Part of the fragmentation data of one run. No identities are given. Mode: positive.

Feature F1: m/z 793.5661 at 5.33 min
177.106 = 1% / 184.073 = 1% /
213.117 = 1% / 217.102 = 2% /
233.175 = 1% / 255.226 = 1% /
337.103 = 3% / 338.109 = 1% /
341.247 = 1% / 415.243 = 1% /
470.355 = 1% / 479.258 = 1% /
481.278 = 1% / 482.353 = 1% /
483.284 = 1% / 558.403 = 1% /
592.691 = 1% / 601.308 = 2% /
602.307 = 1% / 603.313 = 1% /
789.536 = 2% / 789.594 = 1% /
790.472 = 2% / 790.537 = 2% /
790.591 = 1% / 791.482 = 4% /
791.549 = 2% / 793.564 = 100%

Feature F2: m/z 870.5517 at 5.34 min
89.054 = 2% / 133.084 = 2% /
166.086 = 3% / 177.110 = 1% /
223.123 = 2% / 245.122 = 1% /
357.345 = 1% / 371.244 = 1% /
377.208 = 1% / 397.279 = 1% /
413.329 = 1% / 463.330 = 1% /
471.317 = 1% / 515.358 = 1% /
559.281 = 2% / 559.640 = 1% /
702.979 = 1% / 837.548 = 3% /
838.056 = 1% / 848.567 = 1% /
867.477 = 1% / 867.533 = 2% /
867.602 = 2% / 867.711 = 1% /
868.072 = 14% / 868.523 = 3% /
868.574 = 11% / 870.553 = 100%

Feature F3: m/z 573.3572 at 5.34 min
81.023 = 3% / 89.054 = 6% /
97.096 = 3% / 118.092 = 3% /
133.082 = 9% / 157.123 = 3% /
177.112 = 5% / 185.116 = 6% /
199.127 = 3% / 210.116 = 9% /
214.134 = 3% / 215.139 = 3% /
221.138 = 4% / 223.126 = 3% /
232.127 = 4% / 243.153 = 5% /
257.809 = 3% / 272.176 = 4% /
277.214 = 4% / 325.217 = 4% /
333.182 = 3% / 337.106 = 4% /
366.764 = 4% / 566.362 = 5% /
570.399 = 10% / 571.338 = 5% /
571.419 = 12% / 573.356 = 100%

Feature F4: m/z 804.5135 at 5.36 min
89.053 = 2% / 117.086 = 1% /
133.082 = 2% / 144.072 = 1% /
177.111 = 1% / 188.096 = 1% /
221.134 = 1% / 232.129 = 1% /
309.188 = 1% / 313.309 = 1% /
421.241 = 1% / 793.510 = 1% /
800.600 = 1% / 801.458 = 1% /
801.511 = 1% / 801.569 = 1% /
802.034 = 8% / 802.535 = 8% /
802.844 = 1% / 802.948 = 1% /
804.513 = 100%

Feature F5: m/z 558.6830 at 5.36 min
89.053 = 4% / 115.073 = 3% /
117.085 = 3% / 133.080 = 4% /
144.075 = 6% / 155.099 = 5% /
173.118 = 2% / 177.112 = 5% /
188.102 = 3% / 210.115 = 4% /
221.133 = 4% / 309.228 = 2% /
366.248 = 2% / 409.347 = 2% /
520.378 = 2% / 539.455 = 2% /
555.383 = 9% / 555.699 = 2% /
555.927 = 2% / 556.388 = 8% /
558.683 = 100%

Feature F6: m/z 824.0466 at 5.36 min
89.054 = 13% / 117.089 = 10% /
133.081 = 44% / 155.096 = 9% /
166.085 = 7% / 177.112 = 13% /
199.137 = 8% / 221.142 = 9% /
232.124 = 13% / 254.143 = 8% /
266.169 = 10% / 300.230 = 15% /
313.309 = 7% / 357.336 = 9% /
365.138 = 8% / 369.299 = 7% /
783.506 = 12% / 793.527 = 25% /
794.025 = 25% / 794.531 = 14% /
795.032 = 7% / 797.083 = 8% /
815.522 = 7% / 820.004 = 9% /
820.557 = 22% / 821.570 = 29% /
822.076 = 8% / 824.049 = 100%

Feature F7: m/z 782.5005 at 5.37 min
89.055 = 1% / 133.084 = 2% /
177.112 = 1% / 199.124 = 1% /
221.136 = 1% / 232.127 = 1% /
283.259 = 1% / 749.497 = 1% /
749.997 = 1% / 772.006 = 1% /
779.546 = 1% / 780.021 = 12% /
780.422 = 1% / 780.522 = 12% /
780.930 = 1% / 782.500 = 100%

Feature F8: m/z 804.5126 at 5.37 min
87.037 = 1% / 89.055 = 2% /
115.070 = 1% / 133.082 = 2% /
144.074 = 1% / 166.088 = 1% /
177.107 = 1% / 188.100 = 1% /
221.139 = 1% / 232.129 = 1% /
276.154 = 1% / 283.260 = 1% /
300.230 = 1% / 313.312 = 1% /
333.180 = 1% / 337.101 = 1% /
377.215 = 1% / 745.420 = 1% /
771.508 = 1% / 772.022 = 2% /
772.511 = 1% / 773.009 = 1% /
793.523 = 1% / 801.470 = 1% /
801.525 = 1% / 802.036 = 9% /
802.540 = 7% / 804.515 = 100%

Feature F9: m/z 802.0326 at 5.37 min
89.054 = 22% / 97.093 = 8% /
117.084 = 11% / 133.083 = 44% /
166.083 = 18% / 175.093 = 9% /
177.110 = 23% / 188.103 = 9% /
199.114 = 9% / 210.118 = 15% /
232.128 = 22% / 283.266 = 9% /
298.167 = 9% / 347.257 = 13% /
357.338 = 10% / 377.216 = 10% /
435.224 = 9% / 771.514 = 11% /
772.009 = 13% / 772.513 = 14% /
791.032 = 9% / 794.027 = 9% /
794.524 = 8% / 798.494 = 22% /
799.472 = 10% / 799.584 = 19% /
800.044 = 14% / 802.036 = 100%

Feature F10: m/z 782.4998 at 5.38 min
117.088 = 1% / 133.082 = 3% /
155.095 = 1% / 166.089 = 2% /
177.110 = 2% / 188.099 = 1% /
199.121 = 1% / 221.136 = 1% /
276.159 = 1% / 322.238 = 1% /
344.257 = 1% / 388.782 = 1% /
738.477 = 1% / 749.445 = 1% /
749.499 = 2% / 749.996 = 2% /
750.503 = 1% / 772.510 = 1% /
779.548 = 8% / 780.024 = 9% /
780.348 = 1% / 780.532 = 10% /
782.501 = 100%

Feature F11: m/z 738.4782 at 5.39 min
89.054 = 2% / 124.075 = 1% /
133.082 = 3% / 166.086 = 1% /
169.193 = 1% / 175.094 = 1% /
177.109 = 2% / 188.101 = 1% /
210.118 = 1% / 221.135 = 2% /
254.138 = 1% / 313.310 = 1% /
727.491 = 1% / 727.989 = 1% /
735.515 = 1% / 735.995 = 9% /
736.397 = 1% / 736.499 = 7% /
736.907 = 1% / 738.474 = 100%

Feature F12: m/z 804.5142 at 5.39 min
117.086 = 4% / 133.083 = 4% /
144.074 = 2% / 166.090 = 4% /
177.108 = 3% / 177.134 = 1% /
221.137 = 2% / 276.152 = 2% /
291.203 = 2% / 321.184 = 2% /
445.253 = 2% / 454.307 = 2% /
459.320 = 2% / 716.452 = 2% /
716.959 = 1% / 738.971 = 4% /
760.975 = 2% / 771.515 = 4% /
772.017 = 3% / 772.492 = 2% /
800.480 = 1% / 800.544 = 2% /
800.605 = 2% / 801.486 = 3% /
801.593 = 4% / 802.037 = 9% /
802.535 = 13% / 804.513 = 100%

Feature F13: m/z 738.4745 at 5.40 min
89.054 = 1% / 133.082 = 2% /
134.084 = 1% / 144.075 = 1% /
166.088 = 1% / 177.110 = 1% /
188.101 = 1% / 210.115 = 1% /
221.136 = 1% / 313.313 = 1% /
705.461 = 1% / 705.969 = 1% /
727.482 = 1% / 727.974 = 1% /
728.489 = 1% / 735.460 = 1% /
735.528 = 3% / 735.995 = 12% /
736.497 = 8% / 738.475 = 100%

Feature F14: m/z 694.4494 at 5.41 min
89.054 = 1% / 133.082 = 3% /
166.087 = 1% / 177.110 = 2% /
188.104 = 1% / 199.123 = 1% /
221.135 = 1% / 377.212 = 1% /
661.948 = 1% / 683.456 = 1% /
683.951 = 1% / 691.494 = 5% /
691.971 = 9% / 692.385 = 1% /
692.477 = 6% / 694.448 = 100%

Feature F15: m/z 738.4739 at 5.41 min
89.056 = 1% / 133.081 = 2% /
144.077 = 2% / 166.088 = 1% /
177.111 = 1% / 232.136 = 2% /
254.140 = 1% / 265.169 = 1% /
333.183 = 2% / 344.255 = 2% /
694.450 = 1% / 705.466 = 2% /
705.973 = 3% / 727.485 = 1% /
735.524 = 52% / 735.997 = 6% /
736.525 = 28% / 738.474 = 100%

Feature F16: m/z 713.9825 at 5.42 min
87.038 = 7% / 89.055 = 30% /
133.082 = 44% / 144.074 = 6% /
164.102 = 5% / 166.089 = 20% /
177.109 = 25% / 188.100 = 8% /
199.125 = 7% / 210.114 = 15% /
221.135 = 13% / 232.132 = 6% /
243.116 = 7% / 254.142 = 8% /
265.161 = 5% / 276.159 = 6% /
313.309 = 8% / 333.191 = 9% /
339.322 = 7% / 421.243 = 7% /
683.465 = 18% / 683.954 = 10% /
705.465 = 10% / 705.972 = 8% /
706.470 = 6% / 711.407 = 5% /
711.511 = 10% / 713.982 = 100%

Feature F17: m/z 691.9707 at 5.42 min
89.053 = 27% / 117.087 = 6% /
133.082 = 48% / 144.073 = 12% /
166.087 = 20% / 175.097 = 7% /
177.109 = 26% / 188.097 = 6% /
199.094 = 6% / 199.126 = 8% /
210.116 = 12% / 221.136 = 15% /
232.131 = 12% / 254.143 = 9% /
300.231 = 5% / 309.192 = 6% /
313.316 = 9% / 322.236 = 5% /
333.191 = 6% / 344.253 = 8% /
357.339 = 7% / 661.442 = 6% /
680.971 = 6% / 683.451 = 19% /
683.964 = 13% / 688.469 = 6% /
689.492 = 17% / 691.968 = 100%

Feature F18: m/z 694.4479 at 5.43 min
89.054 = 2% / 117.085 = 1% /
133.082 = 2% / 144.072 = 1% /
166.087 = 1% / 177.109 = 1% /
188.101 = 1% / 221.137 = 1% /
254.143 = 1% / 313.313 = 1% /
344.255 = 1% / 661.445 = 1% /
661.948 = 1% / 662.452 = 1% /
683.459 = 1% / 683.961 = 1% /
684.460 = 1% / 691.368 = 1% /
691.496 = 21% / 691.969 = 14% /
692.382 = 1% / 692.486 = 11% /
694.448 = 100%

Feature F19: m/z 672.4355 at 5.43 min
89.053 = 2% / 133.082 = 3% /
166.087 = 1% / 177.110 = 2% /
188.101 = 1% / 210.115 = 1% /
221.133 = 1% / 232.129 = 1% /
276.155 = 1% / 283.261 = 1% /
661.439 = 1% / 661.947 = 1% /
662.444 = 1% / 669.957 = 6% /
670.461 = 5% / 672.434 = 100%

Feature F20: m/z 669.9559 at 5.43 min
85.095 = 8% / 89.054 = 20% /
133.081 = 36% / 144.074 = 6% /
166.087 = 12% / 177.110 = 38% /
188.100 = 16% / 210.114 = 8% /
221.139 = 22% / 225.255 = 7% /
232.128 = 7% / 254.144 = 6% /
313.320 = 6% / 333.187 = 9% /
366.274 = 8% / 421.242 = 10% /
527.304 = 8% / 639.430 = 11% /
639.928 = 13% / 640.432 = 9% /
651.612 = 6% / 659.480 = 6% /
661.443 = 24% / 661.952 = 15% /
662.438 = 7% / 667.477 = 10% /
667.977 = 6% / 669.955 = 100%

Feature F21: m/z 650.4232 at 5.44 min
89.054 = 1% / 133.083 = 2% /
144.074 = 1% / 166.086 = 1% /
177.110 = 3% / 188.102 = 1% /
199.123 = 1% / 210.114 = 1% /
221.137 = 1% / 232.127 = 1% /
254.143 = 1% / 265.164 = 1% /
337.102 = 1% / 527.306 = 1% /
639.427 = 2% / 639.934 = 1% /
647.340 = 6% / 647.469 = 18% /
647.943 = 8% / 648.347 = 3% /
648.464 = 10% / 650.422 = 100%

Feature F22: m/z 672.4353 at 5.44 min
89.054 = 2% / 117.083 = 1% /
133.083 = 3% / 144.073 = 1% /
166.089 = 1% / 177.110 = 2% /
188.102 = 1% / 210.116 = 1% /
221.137 = 1% / 243.150 = 1% /
254.143 = 1% / 276.156 = 1% /
366.263 = 1% / 377.215 = 1% /
589.422 = 1% / 639.435 = 2% /
639.930 = 1% / 640.443 = 1% /
661.445 = 1% / 661.948 = 1% /
669.439 = 1% / 669.510 = 1% /
669.958 = 7% / 670.367 = 1% /
670.459 = 4% / 672.434 = 100%

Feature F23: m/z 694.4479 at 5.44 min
89.054 = 3% / 117.086 = 1% /
133.083 = 4% / 166.087 = 1% /
177.107 = 2% / 188.103 = 2% /
232.129 = 2% / 278.213 = 1% /
377.220 = 1% / 661.446 = 2% /
661.945 = 2% / 683.450 = 2% /
691.368 = 6% / 691.498 = 47% /
691.968 = 9% / 692.370 = 3% /
692.497 = 26% / 694.447 = 100%

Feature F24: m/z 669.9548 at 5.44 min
85.096 = 8% / 89.054 = 31% /
133.082 = 54% / 144.073 = 14% /
166.087 = 25% / 177.108 = 29% /
188.099 = 15% / 199.124 = 8% /
210.115 = 16% / 221.137 = 13% /
225.255 = 8% / 232.130 = 14% /
254.139 = 13% / 313.311 = 18% /
322.243 = 9% / 333.187 = 10% /
344.256 = 10% / 443.293 = 8% /
636.942 = 7% / 639.428 = 20% /
639.930 = 29% / 640.434 = 8% /
657.372 = 8% / 661.457 = 10% /
661.945 = 20% / 667.406 = 7% /
667.473 = 11% / 669.957 = 100%

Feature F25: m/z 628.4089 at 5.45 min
89.054 = 2% / 117.085 = 1% /
133.082 = 3% / 166.088 = 1% /
177.110 = 2% / 188.100 = 1% /
210.117 = 1% / 221.136 = 1% /
254.141 = 1% / 313.311 = 1% /
505.292 = 1% / 545.404 = 1% /
546.407 = 1% / 617.416 = 2% /
617.917 = 1% / 618.424 = 1% /
625.484 = 1% / 625.931 = 7% /
626.432 = 6% / 628.408 = 100%

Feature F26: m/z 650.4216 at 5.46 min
89.053 = 1% / 133.081 = 2% /
144.074 = 1% / 166.086 = 1% /
177.109 = 2% / 188.099 = 1% /
210.115 = 1% / 221.138 = 1% /
232.129 = 1% / 254.141 = 1% /
313.307 = 1% / 337.106 = 2% /
617.420 = 1% / 617.927 = 1% /
639.431 = 1% / 639.932 = 1% /
647.341 = 9% / 647.470 = 30% /
647.940 = 7% / 648.344 = 4% /
648.469 = 15% / 650.422 = 100%

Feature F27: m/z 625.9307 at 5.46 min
89.054 = 15% / 133.082 = 20% /
144.073 = 6% / 166.088 = 9% /
177.110 = 15% / 188.102 = 4% /
210.114 = 8% / 221.138 = 7% /
232.126 = 7% / 243.150 = 3% /
254.138 = 5% / 265.165 = 4% /
276.156 = 3% / 377.208 = 3% /
541.008 = 4% / 545.401 = 13% /
546.408 = 7% / 595.403 = 6% /
595.899 = 5% / 617.419 = 15% /
617.919 = 9% / 622.027 = 36% /
623.033 = 100% / 623.368 = 3% /
623.430 = 3% / 623.460 = 4% /
624.030 = 14% / 625.930 = 59%

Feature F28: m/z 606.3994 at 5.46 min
89.055 = 1% / 133.082 = 3% /
166.091 = 1% / 177.112 = 2% /
199.125 = 2% / 221.136 = 1% /
243.151 = 1% / 595.402 = 1% /
595.903 = 1% / 603.318 = 2% /
603.446 = 42% / 603.916 = 4% /
604.322 = 2% / 604.446 = 16% /
606.396 = 100%

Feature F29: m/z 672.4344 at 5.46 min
89.054 = 3% / 99.111 = 1% /
133.080 = 2% / 144.074 = 2% /
166.088 = 1% / 177.108 = 1% /
188.106 = 1% / 210.113 = 2% /
254.142 = 1% / 298.672 = 1% /
314.317 = 1% / 388.239 = 1% /
388.781 = 1% / 455.338 = 1% /
589.433 = 3% / 590.429 = 1% /
593.706 = 1% / 628.919 = 1% /
639.441 = 1% / 639.929 = 1% /
640.944 = 1% / 661.445 = 2% /
669.437 = 1% / 669.488 = 1% /
669.956 = 6% / 670.363 = 1% /
670.455 = 5% / 672.435 = 100%

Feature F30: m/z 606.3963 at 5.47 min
89.054 = 2% / 133.081 = 3% /
144.073 = 1% / 166.088 = 1% /
177.108 = 1% / 188.101 = 1% /
210.114 = 1% / 221.138 = 1% /
243.150 = 1% / 483.284 = 1% /
573.392 = 1% / 595.406 = 2% /
595.906 = 2% / 596.409 = 1% /
603.315 = 1% / 603.446 = 27% /
603.918 = 5% / 604.442 = 13% /
606.395 = 100%

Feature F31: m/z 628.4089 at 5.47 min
89.053 = 2% / 97.096 = 1% /
117.086 = 1% / 133.082 = 2% /
144.073 = 1% / 177.109 = 1% /
188.100 = 1% / 210.115 = 1% /
221.135 = 1% / 232.129 = 1% /
243.150 = 1% / 254.143 = 1% /
377.215 = 1% / 439.353 = 1% /
483.277 = 1% / 483.782 = 1% /
545.402 = 2% / 546.404 = 1% /
595.407 = 1% / 595.903 = 1% /
596.412 = 1% / 617.425 = 1% /
617.919 = 2% / 625.468 = 1% /
625.932 = 4% / 626.334 = 1% /
626.431 = 4% / 628.408 = 100%

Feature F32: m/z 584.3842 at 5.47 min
85.096 = 1% / 87.036 = 1% /
89.053 = 2% / 133.082 = 3% /
155.098 = 1% / 166.086 = 1% /
177.109 = 2% / 199.125 = 1% /
210.114 = 1% / 221.135 = 2% /
232.127 = 1% / 276.154 = 1% /
461.267 = 1% / 501.378 = 1% /
573.391 = 2% / 573.894 = 1% /
581.902 = 2% / 582.406 = 2% /
584.383 = 100%

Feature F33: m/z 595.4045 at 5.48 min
85.097 = 15% / 89.053 = 100% /
97.094 = 17% / 115.067 = 16% /
133.082 = 74% / 144.074 = 38% /
166.089 = 35% / 177.111 = 81% /
188.101 = 42% / 210.114 = 16% /
221.136 = 26% / 225.257 = 22% /
232.123 = 18% / 254.144 = 24% /
300.221 = 24% / 313.308 = 14% /
344.260 = 15% / 377.220 = 15% /
483.278 = 21% / 483.778 = 14% /
537.434 = 13% / 581.471 = 27% /
592.369 = 88% / 592.873 = 69% /
593.369 = 16% / 593.407 = 18% /
593.459 = 17% / 595.404 = 28%

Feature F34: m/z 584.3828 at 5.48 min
89.053 = 2% / 133.082 = 2% /
144.073 = 1% / 155.095 = 1% /
166.088 = 1% / 177.110 = 3% /
188.102 = 1% / 210.115 = 1% /
221.138 = 1% / 232.128 = 1% /
254.140 = 1% / 461.266 = 1% /
461.771 = 1% / 551.376 = 1% /
573.390 = 2% / 573.892 = 2% /
574.390 = 1% / 581.904 = 5% /
582.408 = 4% / 584.382 = 100%

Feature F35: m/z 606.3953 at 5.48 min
89.053 = 2% / 133.080 = 2% /
144.074 = 1% / 166.087 = 3% /
177.109 = 2% / 188.100 = 1% /
210.114 = 1% / 221.134 = 1% /
225.259 = 1% / 232.126 = 1% /
239.146 = 1% / 298.175 = 1% /
310.284 = 1% / 322.241 = 1% /
344.255 = 1% / 377.220 = 1% /
573.393 = 1% / 573.890 = 1% /
595.405 = 2% / 595.900 = 1% /
596.410 = 1% / 603.320 = 2% /
603.444 = 22% / 603.921 = 2% /
604.320 = 2% / 604.370 = 1% /
604.449 = 8% / 606.396 = 100%

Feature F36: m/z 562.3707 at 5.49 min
89.054 = 2% / 102.063 = 1% /
124.076 = 1% / 133.081 = 3% /
166.088 = 1% / 177.109 = 3% /
188.101 = 1% / 199.124 = 1% /
207.096 = 1% / 207.134 = 6% /
208.137 = 1% / 221.138 = 2% /
249.145 = 1% / 251.124 = 2% /
254.142 = 1% / 265.163 = 1% /
266.144 = 1% / 267.153 = 2% /
298.137 = 1% / 439.255 = 1% /
439.756 = 1% / 551.378 = 2% /
551.880 = 1% / 559.418 = 28% /
559.890 = 2% / 560.355 = 1% /
560.422 = 12% / 562.370 = 100%

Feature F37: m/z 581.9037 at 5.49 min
89.054 = 46% / 133.082 = 68% /
144.074 = 34% / 166.086 = 28% /
177.108 = 41% / 188.102 = 32% /
210.114 = 19% / 221.136 = 10% /
232.128 = 23% / 254.139 = 22% /
276.157 = 9% / 322.242 = 11% /
333.190 = 9% / 344.252 = 11% /
357.340 = 10% / 377.214 = 12% /
419.225 = 10% / 439.254 = 8% /
461.267 = 14% / 461.777 = 8% /
501.380 = 14% / 551.379 = 23% /
551.880 = 25% / 573.392 = 35% /
573.897 = 39% / 579.380 = 26% /
580.393 = 11% / 581.907 = 100%

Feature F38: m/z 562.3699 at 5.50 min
89.053 = 2% / 133.081 = 2% /
144.075 = 1% / 166.088 = 1% /
177.110 = 2% / 199.125 = 1% /
207.099 = 1% / 207.132 = 6% /
210.114 = 1% / 221.135 = 1% /
232.128 = 1% / 249.146 = 1% /
251.122 = 1% / 254.145 = 1% /
265.250 = 1% / 266.147 = 1% /
267.155 = 2% / 276.157 = 1% /
298.139 = 2% / 313.274 = 1% /
439.253 = 1% / 529.366 = 1% /
551.375 = 2% / 551.881 = 2% /
559.419 = 12% / 559.895 = 3% /
560.416 = 6% / 562.369 = 100%

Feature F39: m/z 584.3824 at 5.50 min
89.052 = 2% / 117.088 = 1% /
133.082 = 3% / 144.075 = 2% /
166.090 = 1% / 177.111 = 2% /
188.101 = 1% / 210.116 = 1% /
221.139 = 1% / 232.134 = 1% /
254.141 = 1% / 276.153 = 1% /
439.267 = 1% / 440.258 = 1% /
461.272 = 1% / 483.370 = 1% /
501.386 = 1% / 551.385 = 1% /
551.875 = 1% / 552.380 = 1% /
573.389 = 1% / 573.896 = 1% /
581.368 = 1% / 581.910 = 2% /
582.411 = 3% / 584.383 = 100%

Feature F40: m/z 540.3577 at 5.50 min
89.053 = 3% / 102.064 = 1% /
124.076 = 1% / 133.082 = 4% /
144.076 = 1% / 155.096 = 2% /
166.086 = 2% / 177.109 = 4% /
188.101 = 1% / 199.119 = 1% /
221.138 = 2% / 243.151 = 1% /
265.163 = 1% / 417.247 = 1% /
497.280 = 3% / 498.277 = 1% /
529.365 = 1% / 529.860 = 1% /
537.391 = 1% / 537.439 = 1% /
537.884 = 2% / 538.389 = 1% /
540.356 = 100%

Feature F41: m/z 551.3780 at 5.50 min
80.047 = 19% / 89.054 = 100% /
97.096 = 29% / 117.086 = 29% /
133.082 = 49% / 144.074 = 26% /
155.096 = 16% / 166.088 = 27% /
175.095 = 16% / 177.108 = 58% /
188.105 = 30% / 199.124 = 20% /
210.116 = 24% / 221.134 = 24% /
232.131 = 40% / 254.143 = 63% /
276.155 = 27% / 300.223 = 24% /
309.280 = 31% / 310.279 = 51% /
377.211 = 17% / 439.258 = 24% /
493.408 = 31% / 548.343 = 67% /
548.853 = 20% / 549.303 = 33% /
549.376 = 49%

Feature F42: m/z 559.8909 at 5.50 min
85.094 = 25% / 89.053 = 79% /
133.081 = 67% / 144.076 = 21% /
166.087 = 28% / 177.111 = 36% /
188.102 = 39% / 207.098 = 31% /
207.134 = 100% / 210.124 = 24% /
221.137 = 40% / 227.127 = 33% /
232.127 = 39% / 251.128 = 26% /
254.139 = 37% / 267.155 = 27% /
298.140 = 25% / 313.274 = 32% /
344.255 = 26% / 366.268 = 28% /
417.239 = 30% / 439.249 = 40% /
483.363 = 78% / 529.370 = 65% /
530.363 = 23% / 551.375 = 77% /
551.881 = 48% / 559.895 = 71%

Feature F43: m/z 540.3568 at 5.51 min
89.054 = 2% / 133.083 = 3% /
144.075 = 1% / 155.096 = 1% /
166.087 = 1% / 177.108 = 2% /
188.101 = 1% / 199.124 = 1% /
210.112 = 1% / 221.134 = 1% /
232.127 = 1% / 243.150 = 1% /
313.310 = 1% / 395.727 = 1% /
417.237 = 1% / 477.303 = 1% /
497.283 = 2% / 507.355 = 1% /
529.365 = 2% / 529.868 = 1% /
537.371 = 1% / 537.878 = 1% /
538.385 = 3% / 540.356 = 100%

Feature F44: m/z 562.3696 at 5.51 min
89.054 = 1% / 133.080 = 3% /
144.072 = 2% / 166.093 = 1% /
188.099 = 3% / 207.098 = 2% /
207.133 = 10% / 227.130 = 1% /
232.129 = 1% / 245.141 = 1% /
249.143 = 1% / 251.124 = 2% /
254.143 = 1% / 266.147 = 2% /
267.153 = 2% / 298.136 = 4% /
309.274 = 2% / 313.274 = 2% /
417.243 = 2% / 483.371 = 4% /
529.374 = 2% / 529.871 = 1% /
551.372 = 3% / 551.886 = 2% /
559.418 = 5% / 559.888 = 3% /
560.398 = 4% / 562.368 = 100%

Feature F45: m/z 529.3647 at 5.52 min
87.039 = 5% / 89.054 = 27% /
117.087 = 5% / 133.084 = 17% /
144.073 = 13% / 166.086 = 10% /
177.109 = 19% / 188.099 = 10% /
189.108 = 4% / 210.123 = 7% /
227.089 = 5% / 232.125 = 5% /
245.136 = 7% / 251.053 = 24% /
254.130 = 5% / 269.074 = 6% /
270.065 = 6% / 325.130 = 10% /
339.291 = 6% / 353.202 = 6% /
377.214 = 5% / 381.187 = 8% /
417.245 = 6% / 420.232 = 5% /
525.371 = 6% / 526.379 = 100% /
527.331 = 11% / 527.377 = 37%

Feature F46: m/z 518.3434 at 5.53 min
85.093 = 1% / 89.053 = 2% /
133.083 = 2% / 144.072 = 1% /
166.088 = 1% / 177.109 = 2% /
188.101 = 1% / 199.126 = 1% /
210.114 = 1% / 221.139 = 1% /
254.143 = 1% / 309.277 = 1% /
357.339 = 1% / 373.208 = 1% /
395.226 = 1% / 395.729 = 1% /
507.352 = 2% / 507.849 = 1% /
515.391 = 6% / 515.865 = 1% /
516.391 = 2% / 518.342 = 100%

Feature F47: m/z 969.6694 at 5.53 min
523.364 = 1% / 965.714 = 3% /
966.722 = 2% / 967.710 = 1% /
969.669 = 100%

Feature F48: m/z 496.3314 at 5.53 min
89.054 = 2% / 133.081 = 3% /
155.094 = 1% / 166.085 = 1% /
167.085 = 1% / 177.113 = 2% /
199.124 = 1% / 210.115 = 2% /
221.135 = 1% / 265.167 = 1% /
278.218 = 1% / 300.232 = 1% /
373.210 = 1% / 373.715 = 1% /
377.211 = 1% / 485.333 = 1% /
485.834 = 1% / 493.357 = 1% /
493.839 = 1% / 494.346 = 2% /
496.330 = 100%

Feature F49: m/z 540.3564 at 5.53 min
89.055 = 1% / 133.083 = 5% /
144.075 = 2% / 151.099 = 1% /
166.088 = 2% / 177.109 = 2% /
188.100 = 1% / 221.140 = 2% /
226.046 = 1% / 232.127 = 1% /
276.156 = 2% / 300.221 = 1% /
322.233 = 1% / 395.224 = 1% /
396.235 = 1% / 417.249 = 1% /
421.239 = 1% / 477.314 = 1% /
497.282 = 4% / 498.286 = 2% /
525.309 = 1% / 529.363 = 2% /
529.879 = 1% / 530.375 = 1% /
537.381 = 2% / 537.880 = 2% /
538.381 = 3% / 540.356 = 100%

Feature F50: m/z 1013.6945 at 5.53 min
133.080 = 1% / 447.357 = 1% /
483.372 = 1% / 549.373 = 1% /
551.319 = 1% / 589.367 = 1% /
1009.723 = 4% / 1010.706 = 2% /
1010.737 = 2% / 1011.604 = 1% /
1011.695 = 2% / 1011.749 = 1% /
1013.695 = 100%

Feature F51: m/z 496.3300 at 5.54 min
89.053 = 4% / 99.112 = 1% /
102.063 = 1% / 127.147 = 1% /
133.082 = 1% / 144.073 = 1% /
147.109 = 1% / 166.086 = 1% /
168.104 = 1% / 177.109 = 4% /
188.099 = 2% / 210.116 = 1% /
225.259 = 1% / 276.147 = 1% /
313.309 = 1% / 331.166 = 1% /
373.214 = 1% / 379.292 = 1% /
381.281 = 1% / 439.309 = 1% /
441.218 = 1% / 485.340 = 3% /
485.841 = 1% / 486.341 = 1% /
493.388 = 1% / 494.329 = 1% /
494.375 = 1% / 496.330 = 100%

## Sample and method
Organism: Homo sapiens
Mass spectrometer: maXis
Run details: material: skin; clinical group: healthy
Data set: DrugMetabolism
